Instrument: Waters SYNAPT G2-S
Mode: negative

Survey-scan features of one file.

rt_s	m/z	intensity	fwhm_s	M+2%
102	296.097	3.5e3	5	-
102	415.083	3.3e3	5	-
102	115.039	3.2e3	6	-
102	419.112	3.1e3	4	-
102	288.015	2.3e3	6	-
102	377.104	1.5e3	10	-
102	299.038	7.6e2	5	-
103	471.156	4.8e3	3	-
103	293.084	3.8e3	4	-
103	214.071	3.7e3	3	-
103	169.013	3.3e3	4	-
103	230.011	3.0e3	7	-
103	491.097	2.8e3	4	-
103	243.133	2.7e3	6	-
103	409.039	2.6e3	4	-
103	129.055	2.6e3	4	-
103	227.066	1.8e3	5	-
103	260.021	1.7e3	13	-
103	308.077	1.4e3	6	-
103	417.098	1.2e3	4	-
103	351.124	1.2e3	10	-
103	313.057	1.0e3	7	-
103	375.086	1.0e3	8	-
103	380.096	9.4e2	10	-
103	287.031	9.3e2	7	-
103	211.060	8.6e2	16	-
103	231.991	6.9e2	7	-
103	340.102	6.3e2	9	-
103	547.164	6.2e2	5	-
103	328.109	5.8e2	10	-
103	312.072	5.8e2	7	-
103	242.066	5.4e2	8	-
103	363.087	5.2e2	22	-
104	303.117	4.4e3	3	-
104	173.008	3.2e3	5	-
104	339.070	1.9e3	4	-
104	246.096	1.9e3	4	-
104	340.065	1.9e3	4	-
104	124.040	1.8e3	5	-
104	256.080	1.6e3	5	-
104	246.006	1.6e3	8	-
104	295.091	1.4e3	6	-
104	155.034	8.0e2	10	-
104	238.071	8.0e2	6	-
104	445.093	7.6e2	10	-
104	115.003	7.1e2	12	-
104	387.089	5.7e2	14	-
104	372.091	4.5e2	9	-
104	581.161	3.7e2	4	-
105	265.081	4.6e3	3	-
105	306.062	4.2e3	4	-
105	277.082	3.7e3	5	-
105	151.039	3.1e3	3	-
105	625.092	2.9e3	5	-
105	103.003	2.4e3	4	-
105	218.011	2.3e3	5	-
105	341.086	2.2e3	8	-
105	347.142	2.2e3	9	-
105	117.019	1.9e3	4	-
105	157.013	1.8e3	4	-
105	159.030	1.7e3	23	-
105	273.107	1.5e3	9	-
105	331.100	1.5e3	4	-
105	169.049	1.2e3	8	-
105	271.043	1.1e3	12	-
105	147.029	6.0e2	6	-
105	394.075	5.2e2	4	-
106	162.022	4.5e3	9	-
106	187.107	4.2e3	4	-
106	276.052	3.4e3	5	-
106	373.110	3.2e3	5	-
106	305.042	3.1e3	6	-
106	359.058	3.1e3	7	-
106	320.078	2.2e3	4	-
106	232.026	2.1e3	5	-
106	349.108	1.7e3	5	-
106	435.019	1.6e3	3	-
106	288.106	1.5e3	9	-
106	271.988	1.3e3	14	-
106	261.053	1.2e3	9	-
106	222.971	9.6e2	4	-
106	393.045	9.2e2	6	-
106	531.090	8.9e2	5	-
106	211.026	8.1e2	5	-
106	348.085	4.9e2	9	-
107	290.031	4.0e3	4	-
107	178.983	3.6e3	4	-
107	345.078	3.5e3	5	-
107	319.059	2.4e3	8	-
107	225.039	2.0e3	5	-
107	323.132	2.0e3	4	-
107	292.083	1.8e3	11	-
107	147.011	1.7e3	6	-
107	143.034	1.7e3	4	-
107	429.097	1.6e3	4	-
107	283.127	1.3e3	8	-
107	443.114	1.1e3	7	-
107	200.091	1.0e3	13	-
107	332.142	8.3e2	9	-
107	411.052	6.7e2	12	-
108	449.087	4.8e3	6	-
108	101.024	4.2e3	3	-
108	172.060	4.2e3	5	-
108	343.100	4.2e3	5	-
108	329.082	3.3e3	5	-
108	124.040	3.3e3	7	-
108	509.054	3.2e3	7	-
108	310.093	2.7e3	3	-
108	287.074	2.6e3	3	-
108	403.119	2.6e3	5	-
108	227.054	2.3e3	7	-
108	175.060	2.1e3	5	-
108	301.137	1.7e3	6	-
108	297.056	1.6e3	5	-
108	350.051	1.5e3	5	-
108	487.149	1.4e3	7	-
108	314.131	1.2e3	6	-
108	291.106	1.2e3	9	-
108	236.057	1.2e3	4	-
108	150.055	1.1e3	11	-
108	127.039	1.1e3	17	-
108	230.101	9.7e2	8	-
108	275.068	9.1e2	13	-
108	111.044	8.2e2	10	-
108	178.050	5.8e2	11	-
108	313.138	5.5e2	9	-
108	192.981	5.1e2	14	-
108	298.137	4.8e2	13	-
109	379.063	3.5e3	4	-
109	165.054	2.8e3	6	-
109	609.138	2.7e3	6	-
109	246.042	1.7e3	5	-
109	333.025	1.6e3	6	-
109	388.120	1.6e3	3	-
109	273.096	7.6e2	6	-
109	348.072	5.8e2	8	-
109	170.081	4.0e2	8	-
110	275.111	3.5e3	8	-
110	193.034	3.3e3	6	-
110	131.034	3.2e3	8	-
110	399.088	3.1e3	9	-
110	215.996	3.0e3	5	-
110	352.100	2.2e3	7	-
110	241.033	2.1e3	5	-
110	322.093	2.0e3	4	-
110	371.094	1.9e3	6	-
110	389.067	1.9e3	7	-
110	359.092	1.7e3	11	-
110	240.049	1.7e3	7	-
110	270.106	1.5e3	6	-
112	291.015	2.9e3	8	-
112	264.089	2.9e3	11	-
112	277.117	2.6e3	5	-
112	495.143	1.9e3	5	-
112	417.099	1.7e3	7	-
112	449.033	1.7e3	6	-
112	231.086	1.1e3	12	-
113	238.967	3.9e3	3	-
113	245.011	3.5e3	7	-
113	108.021	2.7e3	6	-
113	272.021	9.8e2	9	-
113	350.124	7.9e2	6	-
114	303.016	2.6e3	4	-
114	278.068	1.8e3	15	-
114	450.102	1.7e3	3	-
114	514.986	1.6e3	4	-
114	124.007	1.5e3	14	-
114	184.060	1.5e3	11	-
114	367.062	1.2e3	10	-
114	283.985	9.6e2	7	-
114	321.062	8.9e2	7	-
114	214.963	8.5e2	4	-
114	437.069	5.5e2	6	-
114	317.030	5.4e2	7	-
115	216.086	2.0e3	7	-
115	545.053	7.8e2	7	-
116	415.083	4.9e3	4	-
116	308.114	4.8e3	4	-
116	274.037	4.3e3	3	-
116	270.006	3.9e3	4	-
116	280.083	2.3e3	4	-
116	285.144	2.2e3	5	-
116	222.076	2.0e3	6	-
116	639.109	1.8e3	6	-
116	225.075	1.6e3	8	-
116	255.049	1.6e3	3	-
116	347.131	1.4e3	5	-
116	363.125	1.1e3	12	-
116	433.130	1.1e3	7	-
116	361.019	9.7e2	4	-
116	299.024	8.8e2	4	-
116	577.077	7.9e2	6	-
116	210.076	7.8e2	5	-
117	302.133	4.4e3	3	-
117	191.018	4.3e3	4	-
117	227.102	4.0e3	7	-
117	267.096	3.2e3	3	-
117	124.040	2.9e3	4	-
117	407.060	2.6e3	6	-
117	145.013	2.6e3	5	-
